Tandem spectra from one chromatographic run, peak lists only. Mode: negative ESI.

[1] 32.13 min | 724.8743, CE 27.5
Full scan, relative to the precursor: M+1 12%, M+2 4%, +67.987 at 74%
562.0437 <0.362> 248.9618 <0.409> 112.9873 <0.645> 91.9746 <1.000>

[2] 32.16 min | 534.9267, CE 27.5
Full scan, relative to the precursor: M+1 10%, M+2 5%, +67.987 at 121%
457.0652 <0.628> 132.9239 <0.476> 127.8860 <0.462> 121.0311 <0.503> 112.9873 <0.930> 91.9776 <1.000> 91.9725 <0.750> 62.0374 <0.456> 59.0584 <0.406>

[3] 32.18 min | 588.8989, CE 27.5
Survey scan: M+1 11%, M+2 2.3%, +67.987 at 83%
492.2020 <0.241> 459.0713 <0.235> 331.0495 <0.231> 248.9589 <0.388> 183.9496 <0.252> 180.9749 <0.285> 112.9875 <1.000> 91.9789 <0.283> 91.9737 <0.646> 88.1083 <0.229>

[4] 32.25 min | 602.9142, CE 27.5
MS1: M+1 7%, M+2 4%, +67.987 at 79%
158.8619 <0.345> 145.0599 <0.305> 118.9815 <0.263> 104.1377 <0.293> 91.9749 <1.000> 87.0777 <0.253>

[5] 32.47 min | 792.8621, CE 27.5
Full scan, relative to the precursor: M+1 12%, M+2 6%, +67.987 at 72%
713.9102 <0.248> 651.0725 <0.233> 595.8069 <0.308> 575.0398 <0.249> 433.4749 <0.299> 316.9475 <0.305> 180.9739 <0.315> 157.8623 <0.213> 112.9871 <0.465> 91.9744 <1.000>

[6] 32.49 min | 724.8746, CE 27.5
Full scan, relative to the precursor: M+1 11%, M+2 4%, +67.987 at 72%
669.0025 <0.293> 330.9402 <0.245> 248.9616 <0.290> 220.8995 <0.276> 131.9456 <0.255> 112.9869 <0.507> 91.9750 <1.000> 56.0287 <0.251>

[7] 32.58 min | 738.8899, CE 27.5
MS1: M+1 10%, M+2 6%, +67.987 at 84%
411.3499 <0.268> 325.0242 <0.291> 184.0182 <0.276> 112.9877 <0.348> 91.9753 <1.000> 61.0186 <0.236> 51.9687 <0.215>

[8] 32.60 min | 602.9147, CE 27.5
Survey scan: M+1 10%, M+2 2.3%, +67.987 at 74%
474.3789 <0.353> 409.3087 <0.380> 223.1958 <0.398> 222.8901 <0.329> 193.0347 <0.367> 112.9870 <0.446> 91.9788 <0.449> 91.9735 <1.000> 91.9083 <0.381>

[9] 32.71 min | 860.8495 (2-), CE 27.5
1664.2955 <0.322> 1097.8240 <0.253> 402.5138 <0.224> 384.9364 <0.279> 345.4778 <0.198> 325.1548 <0.200> 316.9490 <0.883> 295.7946 <0.208> 251.4577 <0.180> 248.9599 <1.000>

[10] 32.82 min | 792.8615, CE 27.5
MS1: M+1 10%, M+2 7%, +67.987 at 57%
750.2612 <0.588> 522.4116 <0.687> 436.3239 <0.453> 248.9617 <0.881> 220.8428 <0.454> 138.9307 <0.506> 112.9873 <1.000> 91.9783 <0.905> 91.9722 <0.961>

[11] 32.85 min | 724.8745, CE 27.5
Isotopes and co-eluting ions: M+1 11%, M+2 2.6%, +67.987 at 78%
512.6064 <0.357> 249.1819 <0.431> 248.9622 <0.600> 177.1989 <0.392> 124.1577 <0.318> 116.9761 <0.308> 112.9874 <0.579> 109.0462 <0.411> 91.9773 <1.000>

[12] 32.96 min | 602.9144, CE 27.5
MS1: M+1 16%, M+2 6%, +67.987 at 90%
559.9081 <0.633> 254.2259 <0.526> 228.2197 <0.453> 190.0883 <0.478> 169.0756 <0.479> 112.9872 <0.896> 91.9730 <1.000> 54.9824 <0.474>

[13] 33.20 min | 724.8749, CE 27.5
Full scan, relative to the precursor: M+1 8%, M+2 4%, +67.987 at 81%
648.5269 <0.317> 265.7320 <0.291> 175.0559 <0.273> 154.9704 <0.295> 148.8866 <0.272> 112.9872 <0.573> 91.9763 <1.000>

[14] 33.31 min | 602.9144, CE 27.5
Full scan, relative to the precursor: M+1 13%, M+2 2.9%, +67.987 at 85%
307.6571 <0.410> 112.9874 <0.395> 91.9789 <0.683> 91.9730 <1.000> 82.5064 <0.327> 69.8088 <0.346> 61.3062 <0.327>

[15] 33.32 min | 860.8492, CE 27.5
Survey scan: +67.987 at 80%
678.5396 <0.258> 440.7910 <0.240> 365.0488 <0.267> 357.8459 <0.288> 300.9369 <0.237> 248.9616 <0.725> 180.9735 <0.366> 143.9002 <0.223> 119.9571 <0.214> 91.9765 <1.000>

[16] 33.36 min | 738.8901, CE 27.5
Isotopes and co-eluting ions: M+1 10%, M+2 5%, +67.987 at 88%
621.7949 <0.363> 122.8580 <0.374> 91.9780 <1.000> 75.9372 <0.361>

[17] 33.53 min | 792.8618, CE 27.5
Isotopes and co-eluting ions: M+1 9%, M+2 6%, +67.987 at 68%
322.2020 <0.374> 295.9219 <0.424> 248.9605 <1.000> 112.9874 <0.872> 91.9782 <0.761> 91.9722 <0.782>

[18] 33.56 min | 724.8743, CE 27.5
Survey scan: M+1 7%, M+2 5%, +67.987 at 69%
357.7754 <0.294> 172.1176 <0.333> 133.9841 <0.259> 127.0449 <0.266> 112.9876 <0.443> 91.9743 <1.000>

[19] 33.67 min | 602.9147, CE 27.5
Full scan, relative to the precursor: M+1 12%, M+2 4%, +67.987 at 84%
499.1495 <0.412> 234.9562 <0.454> 112.9872 <0.750> 91.9789 <0.391> 91.9736 <1.000> 59.8906 <0.315>

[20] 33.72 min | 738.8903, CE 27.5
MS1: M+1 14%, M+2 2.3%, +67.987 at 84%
738.8801 <0.307> 708.4468 <0.333> 690.5463 <0.314> 404.2281 <0.273> 373.3547 <0.335> 157.2026 <0.271> 151.8645 <0.297> 112.9872 <0.395> 91.9771 <1.000>

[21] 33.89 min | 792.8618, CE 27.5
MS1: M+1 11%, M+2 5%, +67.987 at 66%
248.9608 <0.541> 244.9455 <0.223> 206.0546 <0.224> 180.9747 <0.410> 157.8984 <0.214> 112.9874 <0.565> 91.9757 <1.000> 84.9059 <0.178>

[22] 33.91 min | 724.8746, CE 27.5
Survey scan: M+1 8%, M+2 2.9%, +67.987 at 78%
467.7460 <0.279> 248.9600 <0.441> 112.9872 <0.488> 99.0011 <0.233> 96.0419 <0.256> 91.9761 <1.000> 89.1211 <0.284>

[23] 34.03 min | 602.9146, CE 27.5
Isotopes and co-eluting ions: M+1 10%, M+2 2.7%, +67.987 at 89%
422.8067 <0.377> 275.7685 <0.368> 246.1078 <0.390> 112.9872 <1.000> 108.8852 <0.336> 91.9783 <0.583> 91.9735 <0.705> 80.9457 <0.320>

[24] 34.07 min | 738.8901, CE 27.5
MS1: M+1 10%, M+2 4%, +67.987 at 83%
701.4845 <0.340> 596.4447 <0.463> 434.4092 <0.339> 371.3258 <0.314> 248.9606 <0.317> 200.9967 <0.307> 91.9768 <1.000>

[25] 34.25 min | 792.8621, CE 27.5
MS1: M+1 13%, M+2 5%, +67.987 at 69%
316.9473 <0.447> 308.8134 <0.250> 304.8087 <0.255> 248.9615 <0.255> 185.8066 <0.252> 112.9871 <0.666> 102.1293 <0.222> 91.9766 <1.000> 81.9119 <0.195> 78.0319 <0.210>

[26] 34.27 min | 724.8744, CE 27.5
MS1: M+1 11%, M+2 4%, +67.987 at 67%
484.5736 <0.465> 286.7672 <0.392> 248.9617 <0.602> 115.1272 <0.386> 114.0389 <0.388> 112.9875 <0.622> 91.9790 <0.675> 91.9731 <1.000> 53.9216 <0.305>

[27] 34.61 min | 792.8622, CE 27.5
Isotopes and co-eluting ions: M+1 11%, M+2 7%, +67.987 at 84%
574.0798 <0.237> 248.9614 <0.552> 145.0380 <0.231> 121.0652 <0.214> 112.9874 <0.639> 91.9746 <1.000>

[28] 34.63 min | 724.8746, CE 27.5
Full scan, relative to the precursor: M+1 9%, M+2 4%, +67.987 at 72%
489.4653 <0.317> 424.1604 <0.336> 225.9513 <0.285> 114.9600 <0.264> 112.9876 <0.746> 110.9333 <0.259> 91.9768 <1.000> 68.0714 <0.253>

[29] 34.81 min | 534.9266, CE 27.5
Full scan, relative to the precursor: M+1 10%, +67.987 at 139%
412.4680 <0.344> 253.3657 <0.298> 200.3200 <0.315> 139.5138 <0.298> 91.9749 <1.000> 77.7192 <0.301> 56.4805 <0.267> 55.1907 <0.270>

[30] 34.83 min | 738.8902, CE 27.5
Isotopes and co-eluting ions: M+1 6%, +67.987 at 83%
472.8828 <0.502> 325.6999 <0.454> 172.2088 <0.548> 101.1408 <0.504> 91.9782 <0.859> 91.9723 <1.000> 66.8963 <0.362>

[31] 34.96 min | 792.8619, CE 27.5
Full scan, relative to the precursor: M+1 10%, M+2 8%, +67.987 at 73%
609.0263 <0.263> 248.9615 <0.562> 180.9737 <0.278> 112.9875 <0.396> 91.9757 <1.000>

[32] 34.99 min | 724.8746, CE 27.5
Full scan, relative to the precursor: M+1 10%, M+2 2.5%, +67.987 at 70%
548.7092 <0.482> 525.8104 <0.597> 493.4379 <0.562> 254.7496 <0.469> 248.9620 <0.776> 133.8641 <0.454> 112.9873 <1.000> 91.9786 <0.888> 91.9732 <0.925> 79.0102 <0.428>

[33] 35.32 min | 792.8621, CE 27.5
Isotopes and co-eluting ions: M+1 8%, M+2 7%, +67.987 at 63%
695.7599 <0.539> 468.3564 <0.554> 341.2538 <0.485> 248.9621 <1.000> 180.9211 <0.496> 112.9869 <0.586> 112.9151 <0.506> 91.9784 <0.708> 91.9724 <0.995>

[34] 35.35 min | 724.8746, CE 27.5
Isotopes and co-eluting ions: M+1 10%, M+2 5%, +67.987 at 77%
709.8372 <0.409> 603.9407 <0.372> 382.7721 <0.453> 248.9619 <0.543> 180.9742 <0.453> 112.9870 <0.482> 91.9772 <1.000> 73.0721 <0.337> 72.9801 <0.317>

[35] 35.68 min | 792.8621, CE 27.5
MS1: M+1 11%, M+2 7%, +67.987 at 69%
430.9679 <0.309> 329.3028 <0.291> 295.9496 <0.330> 290.7897 <0.308> 248.9616 <0.815> 237.0932 <0.287> 112.9872 <0.791> 91.9732 <1.000> 67.0098 <0.306>

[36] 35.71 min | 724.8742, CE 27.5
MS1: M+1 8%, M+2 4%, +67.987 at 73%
505.9892 <0.633> 278.7269 <0.418> 248.9608 <0.503> 227.9339 <0.461> 181.1646 <0.408> 146.9387 <0.404> 144.8859 <0.406> 112.9871 <0.569> 91.9790 <0.775> 91.9733 <1.000>

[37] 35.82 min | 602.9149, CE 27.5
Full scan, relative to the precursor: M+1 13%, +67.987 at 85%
243.1877 <0.494> 240.0381 <0.497> 112.9871 <0.452> 91.9776 <1.000> 56.0642 <0.371>

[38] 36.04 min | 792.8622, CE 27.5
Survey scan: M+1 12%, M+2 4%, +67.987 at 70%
576.2191 <0.512> 492.9785 <0.444> 487.9763 <0.542> 427.2625 <0.550> 389.6590 <0.530> 380.9150 <0.449> 248.9629 <1.000> 112.9872 <0.910> 89.9797 <0.400>

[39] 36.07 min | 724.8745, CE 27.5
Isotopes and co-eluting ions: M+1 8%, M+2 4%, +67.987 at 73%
587.3886 <0.377> 574.7322 <0.352> 349.1140 <0.329> 300.3649 <0.320> 248.9602 <0.523> 112.9869 <0.662> 91.9768 <1.000> 86.9833 <0.267> 60.9974 <0.252>

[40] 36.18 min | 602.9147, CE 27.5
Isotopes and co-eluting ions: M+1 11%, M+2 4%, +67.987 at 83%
541.7174 <0.349> 524.3751 <0.372> 425.2206 <0.420> 350.9597 <0.361> 339.3546 <0.348> 278.0844 <0.356> 194.9942 <0.375> 112.9872 <0.539> 91.9790 <0.453> 91.9735 <1.000>

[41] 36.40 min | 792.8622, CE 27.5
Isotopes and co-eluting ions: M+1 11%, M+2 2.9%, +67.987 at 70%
719.9190 <0.320> 381.2609 <0.335> 374.3454 <0.316> 325.7632 <0.367> 259.1201 <0.346> 248.9603 <0.597> 180.9741 <0.329> 112.9872 <0.612> 91.9776 <1.000> 91.9720 <0.642>

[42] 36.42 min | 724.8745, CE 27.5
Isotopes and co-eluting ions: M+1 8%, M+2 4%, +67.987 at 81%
651.0212 <0.299> 446.7377 <0.306> 112.9874 <0.468> 91.9760 <1.000> 88.9216 <0.238>

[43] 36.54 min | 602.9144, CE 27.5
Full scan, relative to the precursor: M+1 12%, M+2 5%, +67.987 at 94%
334.0385 <0.514> 200.8803 <0.525> 186.1849 <0.440> 159.1895 <0.438> 156.0385 <0.449> 112.9875 <1.000> 91.9785 <0.771> 91.9731 <0.946> 68.9985 <0.406>

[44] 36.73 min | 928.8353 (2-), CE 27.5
1537.4098 <0.067> 1107.0985 <0.078> 797.0057 <0.068> 680.9561 <0.071> 520.9102 <0.067> 452.9268 <0.201> 384.9347 <0.335> 316.9478 <0.842> 248.9610 <1.000> 180.9748 <0.195>

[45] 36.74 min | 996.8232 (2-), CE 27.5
894.8783 <0.072> 658.7299 <0.068> 588.9015 <0.091> 520.9101 <0.220> 502.7272 <0.067> 452.9219 <0.288> 384.9357 <0.550> 316.9478 <1.000> 248.9608 <0.977> 180.9741 <0.167>

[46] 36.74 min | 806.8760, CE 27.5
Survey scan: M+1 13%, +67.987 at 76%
248.9603 <0.600> 112.9875 <0.690> 112.3738 <0.251> 91.9747 <1.000> 64.6627 <0.207>

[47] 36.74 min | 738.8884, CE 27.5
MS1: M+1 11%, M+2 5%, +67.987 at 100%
475.4567 <0.239> 432.5222 <0.261> 325.8391 <0.280> 297.2286 <0.219> 248.9603 <0.453> 139.9555 <0.236> 112.9872 <0.433> 91.9773 <1.000> 78.9227 <0.210>

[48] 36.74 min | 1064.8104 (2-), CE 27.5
1357.7491 <0.094> 1239.2709 <0.077> 656.8908 <0.081> 588.9000 <0.172> 520.9103 <0.225> 452.9251 <0.395> 384.9360 <0.583> 316.9480 <1.000> 248.9611 <0.804> 180.9738 <0.085>

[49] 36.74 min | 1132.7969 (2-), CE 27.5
724.8766 <0.134> 588.8984 <0.322> 546.2899 <0.116> 520.9133 <0.401> 452.9233 <0.518> 393.3619 <0.107> 384.9345 <0.756> 316.9482 <1.000> 248.9609 <0.726> 180.9739 <0.217>

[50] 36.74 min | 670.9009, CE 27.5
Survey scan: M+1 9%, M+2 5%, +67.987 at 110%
295.2997 <0.346> 248.9599 <0.345> 173.8842 <0.385> 112.9873 <0.712> 91.9789 <0.745> 91.9727 <1.000>

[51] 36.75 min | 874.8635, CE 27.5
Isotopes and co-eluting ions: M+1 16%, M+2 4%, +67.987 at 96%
633.5198 <0.267> 489.7868 <0.296> 402.1999 <0.267> 398.3905 <0.273> 330.9606 <0.325> 248.9611 <0.789> 180.9734 <0.364> 129.1250 <0.244> 112.9874 <1.000> 91.9780 <0.853>

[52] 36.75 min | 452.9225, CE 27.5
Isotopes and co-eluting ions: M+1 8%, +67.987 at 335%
407.1132 <0.124> 193.2128 <0.100> 180.9742 <0.167> 112.9873 <1.000> 91.9745 <0.564>

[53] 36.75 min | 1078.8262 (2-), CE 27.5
520.9059 <0.255> 466.9399 <0.335> 452.9203 <0.283> 398.9508 <0.293> 384.9357 <0.656> 330.9632 <0.288> 316.9476 <0.762> 262.9768 <0.246> 248.9598 <1.000> 180.9740 <0.291>

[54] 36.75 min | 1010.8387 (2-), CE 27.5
1727.3031 <0.191> 1027.5464 <0.179> 927.5139 <0.209> 398.9509 <0.346> 384.9358 <0.395> 330.9635 <0.397> 316.9486 <1.000> 262.9762 <0.316> 248.9604 <0.990> 180.9743 <0.220>

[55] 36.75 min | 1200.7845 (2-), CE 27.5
2294.7993 <0.259> 1503.5217 <0.216> 656.8826 <0.215> 588.8992 <0.427> 520.9139 <0.610> 452.9243 <0.634> 384.9365 <0.896> 316.9469 <1.000> 248.9605 <0.888> 180.9740 <0.253>

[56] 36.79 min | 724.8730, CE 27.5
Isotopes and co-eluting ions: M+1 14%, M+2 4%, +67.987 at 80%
432.2137 <0.370> 248.9615 <0.759> 112.9870 <0.558> 91.9775 <1.000> 91.9715 <0.526>

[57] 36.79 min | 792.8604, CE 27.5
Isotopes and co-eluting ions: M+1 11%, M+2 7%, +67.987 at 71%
587.4775 <0.293> 316.9479 <0.420> 248.9610 <1.000> 112.9872 <0.762> 102.1313 <0.264> 91.9752 <0.883>

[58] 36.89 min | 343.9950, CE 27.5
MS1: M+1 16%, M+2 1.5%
343.9982 <0.960> 300.0052 <1.000> 256.0154 <0.616> 103.9217 <0.322> 91.9751 <0.366> 79.9780 <0.179> 73.0086 <0.210>

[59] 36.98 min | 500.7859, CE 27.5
390.7407 <0.388> 368.5660 <0.374> 348.5319 <0.412> 178.4151 <0.375> 131.2917 <0.360> 91.9749 <1.000> 86.5477 <0.347> 66.9788 <0.336> 64.7634 <0.309> 54.6171 <0.298>

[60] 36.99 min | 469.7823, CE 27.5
396.7719 <0.529> 299.1542 <0.489> 234.2867 <0.522> 139.0970 <0.534> 139.0777 <0.533> 91.9746 <1.000> 74.0555 <0.436> 56.0306 <0.440>

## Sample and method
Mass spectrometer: Thermo Q Exactive Orbitrap
Run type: pooled QC
Run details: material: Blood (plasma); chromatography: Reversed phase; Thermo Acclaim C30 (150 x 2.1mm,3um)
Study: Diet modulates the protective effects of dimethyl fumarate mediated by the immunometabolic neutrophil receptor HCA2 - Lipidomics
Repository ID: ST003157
